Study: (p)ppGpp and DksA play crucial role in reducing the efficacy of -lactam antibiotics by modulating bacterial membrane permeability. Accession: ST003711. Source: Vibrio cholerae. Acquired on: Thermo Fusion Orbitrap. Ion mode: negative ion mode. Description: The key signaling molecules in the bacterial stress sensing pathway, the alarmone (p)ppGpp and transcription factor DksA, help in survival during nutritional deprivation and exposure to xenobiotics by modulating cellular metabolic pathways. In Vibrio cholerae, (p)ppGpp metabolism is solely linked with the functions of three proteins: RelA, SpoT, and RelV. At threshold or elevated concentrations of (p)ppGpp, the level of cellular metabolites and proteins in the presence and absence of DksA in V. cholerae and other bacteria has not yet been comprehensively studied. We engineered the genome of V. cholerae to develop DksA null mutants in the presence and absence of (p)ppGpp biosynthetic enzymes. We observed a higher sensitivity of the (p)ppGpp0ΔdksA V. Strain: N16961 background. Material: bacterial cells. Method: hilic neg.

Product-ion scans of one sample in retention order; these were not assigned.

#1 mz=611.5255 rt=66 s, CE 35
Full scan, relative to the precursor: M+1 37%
[253.217, 1.00];
[254.220, 0.05];
[281.248, 0.37]

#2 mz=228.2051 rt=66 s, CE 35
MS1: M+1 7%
[227.201, 0.11];
[228.205, 1.00]

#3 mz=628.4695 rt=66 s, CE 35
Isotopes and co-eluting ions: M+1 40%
[253.217, 0.35];
[374.245, 1.00];
[375.248, 0.05]

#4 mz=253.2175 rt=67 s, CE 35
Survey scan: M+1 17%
[253.217, 1.00]

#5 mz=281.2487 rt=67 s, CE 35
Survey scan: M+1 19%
[281.248, 1.00]

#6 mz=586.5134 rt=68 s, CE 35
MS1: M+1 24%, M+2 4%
[227.201, 0.48];
[228.205, 0.28];
[253.217, 0.04];
[254.220, 0.05];
[255.233, 1.00];
[256.236, 0.76]

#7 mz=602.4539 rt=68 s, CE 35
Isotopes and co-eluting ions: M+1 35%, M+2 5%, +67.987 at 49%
[227.201, 0.27];
[374.244, 1.00];
[375.248, 0.06]

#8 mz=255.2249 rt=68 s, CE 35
[59.013, 1.00]

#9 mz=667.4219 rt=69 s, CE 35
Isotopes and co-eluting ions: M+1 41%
[253.217, 1.00]

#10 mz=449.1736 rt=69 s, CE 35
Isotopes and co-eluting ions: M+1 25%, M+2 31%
[59.014, 0.18];
[61.988, 0.12];
[78.959, 0.20];
[96.969, 0.05];
[152.995, 1.00];
[227.816, 0.04];
[242.002, 0.04];
[253.217, 0.83];
[254.220, 0.13];
[255.233, 0.12];
[281.248, 0.51];
[282.252, 0.12];
[318.184, 0.05];
[388.260, 0.05]

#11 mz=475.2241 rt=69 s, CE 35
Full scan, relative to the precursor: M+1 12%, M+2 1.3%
[59.014, 1.00];
[60.017, 0.11];
[61.018, 0.08]

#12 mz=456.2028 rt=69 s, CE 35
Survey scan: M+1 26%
[54.902, 0.43];
[55.967, 0.49];
[56.897, 0.40];
[59.013, 0.52];
[80.916, 0.91];
[83.088, 0.49];
[162.123, 0.47];
[200.129, 0.48];
[227.201, 1.00];
[371.379, 0.44];
[435.025, 0.46]

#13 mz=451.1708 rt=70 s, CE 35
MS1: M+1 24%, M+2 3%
[59.013, 0.59];
[61.988, 0.84];
[77.013, 0.39];
[80.916, 0.38];
[97.970, 0.34];
[112.999, 0.38];
[126.166, 0.38];
[152.995, 0.41];
[153.843, 0.38];
[247.068, 0.43];
[253.216, 0.60];
[255.232, 1.00];
[271.028, 0.44];
[280.972, 0.33]

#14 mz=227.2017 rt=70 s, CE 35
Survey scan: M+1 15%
[59.014, 0.04];
[227.201, 1.00]

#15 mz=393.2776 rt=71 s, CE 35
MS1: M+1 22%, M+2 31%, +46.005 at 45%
[50.952, 0.21];
[54.039, 0.17];
[59.013, 1.00];
[61.988, 0.88];
[76.894, 0.24];
[95.029, 0.20];
[100.943, 0.21];
[115.859, 0.22];
[227.202, 0.66];
[228.225, 0.24];
[361.284, 0.19];
[388.196, 0.20]

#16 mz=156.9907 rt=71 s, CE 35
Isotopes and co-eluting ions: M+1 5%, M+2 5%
[59.014, 1.00]

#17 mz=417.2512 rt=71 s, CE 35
[59.014, 1.00]

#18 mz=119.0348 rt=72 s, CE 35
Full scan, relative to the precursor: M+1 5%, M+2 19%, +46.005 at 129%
[59.014, 1.00]

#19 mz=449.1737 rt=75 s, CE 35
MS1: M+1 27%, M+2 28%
[52.066, 0.23];
[61.988, 0.37];
[78.959, 0.29];
[152.995, 1.00];
[253.217, 0.95];
[281.248, 0.71];
[321.153, 0.24];
[381.063, 0.25]

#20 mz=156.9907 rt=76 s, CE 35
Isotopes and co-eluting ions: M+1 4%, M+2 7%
[59.014, 1.00]

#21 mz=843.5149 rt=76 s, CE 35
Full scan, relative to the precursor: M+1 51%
[78.959, 0.20];
[96.969, 0.03];
[152.995, 0.36];
[153.066, 0.07];
[197.056, 0.06];
[253.217, 0.44];
[255.233, 1.00];
[281.248, 0.05];
[389.210, 0.08];
[391.225, 0.22];
[409.235, 0.12];
[645.449, 0.64];
[843.512, 0.06]

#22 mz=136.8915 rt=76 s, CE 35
[51.973, 0.08];
[57.897, 0.09];
[70.976, 0.09];
[79.957, 0.15];
[93.034, 0.19];
[99.926, 0.43];
[103.131, 0.11];
[128.827, 0.08];
[136.891, 1.00]

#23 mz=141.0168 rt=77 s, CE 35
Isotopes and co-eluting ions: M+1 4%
[59.014, 1.00]

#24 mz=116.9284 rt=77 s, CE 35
[59.013, 0.19];
[75.008, 0.05];
[99.925, 1.00];
[116.928, 0.65]

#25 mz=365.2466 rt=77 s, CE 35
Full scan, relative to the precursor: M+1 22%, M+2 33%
[61.988, 1.00];
[72.096, 0.76];
[104.023, 0.87];
[134.054, 0.68];
[152.124, 0.68];
[156.013, 0.71];
[199.104, 0.88];
[233.195, 0.82];
[292.729, 0.86];
[309.220, 0.80];
[322.046, 0.82]

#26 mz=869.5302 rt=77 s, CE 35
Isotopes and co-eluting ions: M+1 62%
[78.959, 0.29];
[121.060, 0.08];
[150.000, 0.11];
[150.008, 0.12];
[152.996, 0.41];
[197.057, 0.11];
[253.217, 0.64];
[281.248, 1.00];
[397.013, 0.09];
[417.241, 0.13];
[479.013, 0.09];
[562.868, 0.09];
[671.464, 0.75];
[863.055, 0.09]

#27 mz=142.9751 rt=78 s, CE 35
[59.014, 1.00]

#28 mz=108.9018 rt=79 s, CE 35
[67.073, 1.00];
[71.257, 0.81];
[74.969, 0.88];
[81.639, 0.79]

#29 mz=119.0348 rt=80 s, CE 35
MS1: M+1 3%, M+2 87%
[59.014, 1.00]

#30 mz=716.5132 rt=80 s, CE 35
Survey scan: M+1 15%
[78.959, 0.05];
[140.011, 0.07];
[196.038, 0.03];
[253.217, 1.00];
[254.220, 0.76];
[255.223, 0.17];
[255.234, 0.09];
[281.248, 0.53];
[282.252, 0.31];
[283.254, 0.10];
[283.266, 0.04];
[716.516, 0.34]
